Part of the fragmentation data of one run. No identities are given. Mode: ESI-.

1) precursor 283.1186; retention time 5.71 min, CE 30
mz;Int.
283.3464;8
283.3293;5
283.2642;999
282.2543;6

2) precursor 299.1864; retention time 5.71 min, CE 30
mz;Int.
299.1882;984
217.0038;999
87.0087;622
73.0626;326
60.0557;253
59.0138;513
58.9195;260
57.0348;309

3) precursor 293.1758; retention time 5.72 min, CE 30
mz;Int.
293.1776;668
249.1864;795
193.1607;999
136.0887;493

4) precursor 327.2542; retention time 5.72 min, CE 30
mz;Int.
327.2575;999
132.8384;217
59.0139;538

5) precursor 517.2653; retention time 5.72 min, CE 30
mz;Int.
187.0113;693
183.7025;619
85.8865;584
59.0138;999

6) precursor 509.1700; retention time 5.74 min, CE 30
mz;Int.
509.1728;259
494.1352;117
493.1398;999
425.0753;429
293.0712;145
214.8393;83
108.1416;96
79.9201;98
61.9882;109
59.0137;106

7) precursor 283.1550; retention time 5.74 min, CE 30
mz;Int.
283.3465;7
283.3297;5
283.2643;999
283.1836;6

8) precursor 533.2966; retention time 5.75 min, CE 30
mz;Int.
298.2049;680
114.1332;759
87.0090;999
59.0138;980

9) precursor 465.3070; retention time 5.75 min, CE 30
mz;Int.
460.7956;199
421.9702;201
230.1184;208
172.8059;191
92.9068;201
61.9882;390
59.0140;999

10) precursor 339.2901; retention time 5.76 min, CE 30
mz;Int.
339.2914;999
244.1891;103

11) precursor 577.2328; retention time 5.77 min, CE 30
mz;Int.
561.2043;999
148.7107;785
121.6848;928
112.0459;792
89.6302;856
80.0900;831

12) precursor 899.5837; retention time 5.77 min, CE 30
mz;Int.
318.2162;507
317.2127;622
283.9385;176
282.2534;678
281.2489;999
279.2321;277
224.0690;230
168.0427;360
145.8551;222

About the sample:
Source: Caenorhabditis elegans
Mass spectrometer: Thermo Orbitrap ID-X Tribrid
Sample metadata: genotype: osm-8(dr170) ptr-23(dr180) double mutant; material: whole worms (day 1 adults); method: negative mode lipidomics, C18; time: day 1 adult; medium: NGM plates with OP50, 51 mM NaCl; chromatography: Reversed phase; Thermo Accucore Vanquish C18+ UHPLC (100 x 2.1mm, 1.5um)
Study: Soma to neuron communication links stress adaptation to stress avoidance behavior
